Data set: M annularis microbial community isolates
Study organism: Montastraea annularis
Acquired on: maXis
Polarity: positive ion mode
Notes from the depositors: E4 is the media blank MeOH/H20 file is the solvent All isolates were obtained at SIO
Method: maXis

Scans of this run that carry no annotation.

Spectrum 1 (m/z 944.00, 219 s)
intense, > 30 % at m/z 943.99 746.64 744.50 882.57 821.26.
moderate, 5–30 % at m/z 864.69 714.77 944.10 824.04 835.64 836.64 854.70 793.05 875.68 150.33.
faint, ≤ 5 % at m/z 264.44.

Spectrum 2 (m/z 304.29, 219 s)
intense, > 30 % at m/z 304.29 294.42 252.92.
moderate, 5–30 % at m/z 282.92 298.57 211.93 294.62 273.16 226.00 277.42 260.91 169.00 261.41 225.40 228.23 206.89 214.91 235.41 279.42 249.94 266.40 272.93 164.97 233.91 301.95 245.07 281.92 265.03.

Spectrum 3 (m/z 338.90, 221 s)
intense, > 30 % at m/z 312.93 295.92 243.94 296.93 307.41 245.89 265.88 296.41 329.91 314.00 196.96 272.89 267.93 255.88 232.43 254.91 305.37 273.92 281.90 302.39 129.14 322.21 337.11 319.20 260.92 277.93 337.17 331.23.

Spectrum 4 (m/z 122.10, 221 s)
intense, > 30 % at m/z 106.06 108.08 107.09 102.01 122.10 120.01.

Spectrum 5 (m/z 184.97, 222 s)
intense, > 30 % at m/z 97.96 133.98 124.97 175.96 134.94 142.98 166.96 144.00 107.96 138.59 163.97 106.96 167.08 137.44 173.47 144.99 115.97 172.98 152.95 174.99 182.90 184.97 125.99 182.93 105.94 116.96 134.97.
moderate, 5–30 % at m/z 158.08.

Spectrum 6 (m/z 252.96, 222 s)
intense, > 30 % at m/z 234.95 252.96 230.93 198.93 216.94 236.95.
moderate, 5–30 % at m/z 205.92 194.06 141.31 234.99 246.08 168.92 225.44 232.96 140.96 158.93 163.91 199.43 200.93 212.93 231.93 232.43 212.96 221.93 211.33 218.94 111.01 170.96.

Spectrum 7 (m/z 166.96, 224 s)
intense, > 30 % at m/z 125.98 144.00 136.48 133.98 115.65 142.96 156.97 98.96 144.05 120.08 122.03 140.96.
moderate, 5–30 % at m/z 134.98 148.02 159.12 121.97 126.48 167.08 160.05 114.73.

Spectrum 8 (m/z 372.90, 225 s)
intense, > 30 % at m/z 354.88 372.91 346.87 332.31 368.80 292.84 291.87 140.76 335.19 340.42 272.96 299.91 327.89 254.48 182.91 315.08 298.87 299.88 313.21 311.88 318.87 230.93 245.88 333.25 345.23 355.91 333.89 336.87.

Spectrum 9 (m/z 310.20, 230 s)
intense, > 30 % at m/z 294.92 276.91 240.94 310.20 299.93 272.89 263.88 215.98 263.57 269.92 290.90 252.77 111.12 264.88 230.90 258.89 146.10 258.92 259.94 248.90 260.91 299.92 293.58 168.07 259.90 95.08 236.90 265.92.

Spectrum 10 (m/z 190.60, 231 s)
intense, > 30 % at m/z 166.95 159.96 156.97 167.49 175.95 136.96 143.49 163.59 154.96 168.46 130.01 134.95 188.93 109.94 170.96 121.96 163.97 135.21 181.60 147.96 168.93 97.05 129.98 179.91.
moderate, 5–30 % at m/z 136.94 152.18 167.95 147.99.

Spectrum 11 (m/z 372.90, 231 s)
intense, > 30 % at m/z 354.89 372.89 356.89 268.27 353.17 299.09 339.37 361.88 327.89.
moderate, 5–30 % at m/z 339.89 216.97 237.16 282.18 311.25 322.88 332.94 350.87 355.88 361.55 151.04 317.24 345.89 373.30 329.88 344.39 346.86 355.27 273.79.

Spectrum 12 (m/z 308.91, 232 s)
intense, > 30 % at m/z 269.92 291.90 276.93 286.84 287.56 300.91 156.89 264.88 299.91 242.44 242.89 297.90 307.19 193.95 248.42 270.89 273.39 304.91 250.91 194.90 301.90 309.13 309.18 252.91 262.03 222.93 233.94 258.94.

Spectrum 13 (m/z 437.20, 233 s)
intense, > 30 % at m/z 437.19.
moderate, 5–30 % at m/z 414.89 396.88 368.89 350.88 415.88 397.89 408.84 387.84 389.84 435.23 312.41 407.70 331.21 163.10 302.86 369.85 380.88 271.92 398.03 198.92 416.86 280.87 321.36 322.37 282.89 288.93 308.92.

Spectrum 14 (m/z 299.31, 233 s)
intense, > 30 % at m/z 299.30 268.26 257.25 212.92 205.88 217.94 125.14 270.08 277.40 265.44 274.41 216.91 109.11.
moderate, 5–30 % at m/z 264.99 297.23 179.03 234.92 258.93 222.62 260.89 178.54 185.11 226.95 248.94 176.94 220.88 250.97 270.28.

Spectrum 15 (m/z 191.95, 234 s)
intense, > 30 % at m/z 134.94 184.98 177.97 155.06 169.94 176.53 146.47 180.47 174.99 168.97 137.96 152.05 164.93 171.93 146.57 153.91 184.96 152.03 131.96 152.95 162.96 125.95 126.44.
moderate, 5–30 % at m/z 123.96 103.96 119.05 192.11 146.66.

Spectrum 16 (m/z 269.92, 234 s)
intense, > 30 % at m/z 236.08 135.08 190.95 178.41 261.13 214.07 254.12 192.04 245.60 107.81 188.96 227.09 230.94 101.05 234.96 247.11 141.03 97.07 237.10 257.90 174.99 260.92 222.97 208.07 218.66 231.95 245.10 247.58.

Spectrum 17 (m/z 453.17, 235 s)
intense, > 30 % at m/z 453.17.
moderate, 5–30 % at m/z 370.88 386.94 405.89 369.84 352.03 354.88 367.00 404.84 185.68 394.86 318.88 397.86 369.18 386.89 270.93 392.82 405.17 430.83 447.86 393.72 449.66 390.25 177.17 332.90 369.10 386.84 372.88.

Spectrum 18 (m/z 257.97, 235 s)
intense, > 30 % at m/z 234.95 198.93 216.94 245.10 169.55.
moderate, 5–30 % at m/z 236.10 248.94 209.95 257.95 123.04 215.94 178.06 252.95 242.13 170.07 229.93 233.05 236.59 239.94 135.08 171.05 237.10 173.93 200.95 214.92 236.62 213.93 173.03.

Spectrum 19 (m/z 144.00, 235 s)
intense, > 30 % at m/z 121.97 133.98 115.96 124.97 98.00.
moderate, 5–30 % at m/z 122.02 124.46 128.02 143.99 121.68 130.01 103.96 142.02.

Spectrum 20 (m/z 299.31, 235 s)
intense, > 30 % at m/z 299.30 268.27 269.92 232.93 289.89 254.40 270.70 214.93.
moderate, 5–30 % at m/z 160.93 236.07 215.91 251.92 230.93 251.12 258.43 249.66 266.95 173.88 224.90 252.92 270.41 116.94 203.02 263.45 210.06 239.38 270.28 279.90.

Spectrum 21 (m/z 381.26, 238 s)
intense, > 30 % at m/z 381.26 354.89 369.89 342.05 330.90 331.21 311.40 373.90.
moderate, 5–30 % at m/z 168.03 338.88 369.39 368.87 319.91 291.42 306.51 311.38 332.69 361.36 322.39 360.38 288.10 291.86 364.87 298.24 331.39 334.86 280.46 173.08.

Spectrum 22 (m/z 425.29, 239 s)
intense, > 30 % at m/z 425.28 320.88 145.05 320.52 386.86 382.35 385.34 291.92 323.90 350.87 356.25 357.87 227.11 371.37 380.92 382.91 237.49 346.90 286.89 318.44 258.98 295.21 354.86 295.50 379.87 385.55 217.11 318.90.

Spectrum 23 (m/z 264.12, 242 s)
intense, > 30 % at m/z 216.12 230.93 244.94 198.96 214.08 255.24 209.07 186.42 203.91 218.53 200.93 248.96 255.12 207.89 180.95 243.92 183.90 126.49 138.42 215.94 194.13 252.06 246.94 193.90 227.92 242.96 166.03 245.94.

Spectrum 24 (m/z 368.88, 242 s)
intense, > 30 % at m/z 329.89 260.39 194.95 338.98 322.16 333.20 369.17 317.90 355.59 308.91 358.87 226.94 343.89 260.92 261.88 306.38 328.41 335.89 230.89 155.04 334.37 327.72 232.93 323.22 330.92 331.38 353.24 319.89.

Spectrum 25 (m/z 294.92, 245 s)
intense, > 30 % at m/z 170.93 214.92 233.89 186.92 253.41 293.18 227.41 255.90 269.91 212.92 250.94 276.92 216.95 262.92 234.95 263.90 227.91 243.91 248.94 232.92 260.98 246.96 176.94 205.12 140.91 229.93 198.96 242.91.

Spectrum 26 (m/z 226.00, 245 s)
intense, > 30 % at m/z 184.97 138.96 166.97 164.92 101.95.
moderate, 5–30 % at m/z 156.98 120.96 205.47 207.99 167.93 210.46 133.40 163.94 173.93 183.96 193.45 212.95 139.96 149.92 190.44 200.95 95.89 148.95 144.00 174.99 200.98 102.02 213.45.

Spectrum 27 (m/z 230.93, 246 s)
intense, > 30 % at m/z 230.93 214.92 175.96 200.94 150.05 200.97 207.98 98.98 166.11 194.93 95.47 175.06 179.92 151.04 203.92 229.14 184.38 193.94 201.45 148.94 186.46 172.07 191.82 191.94 158.93 174.93 194.97 209.96.

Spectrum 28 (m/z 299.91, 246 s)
intense, > 30 % at m/z 212.92 254.92 113.27 244.89 283.94 297.72 293.90 265.92 276.90 194.91 272.89 149.06 208.93 243.40 266.41 274.94 218.92 103.07 218.89 232.99 233.88 274.91 275.25 210.89 285.26 233.94 276.94 195.90.

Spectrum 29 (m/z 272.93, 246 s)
intense, > 30 % at m/z 234.95 198.93 216.94.
moderate, 5–30 % at m/z 257.96 232.92 255.99 202.04 239.96 242.91 252.96 259.44 251.91 243.90 231.54 260.92 209.96 212.60 225.91 206.94 235.00 158.93 243.43 176.89 250.93 140.92 208.95 273.17 244.93.

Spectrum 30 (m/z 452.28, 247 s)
intense, > 30 % at m/z 311.26 452.28 216.06 341.24 407.85 391.22 414.85 362.45 410.85 400.88 280.26 401.92 339.07 399.02 358.37 371.38 385.85 420.82.
moderate, 5–30 % at m/z 370.86 394.85 411.83 403.34 403.51 411.34 232.94 312.26 419.82 430.39.
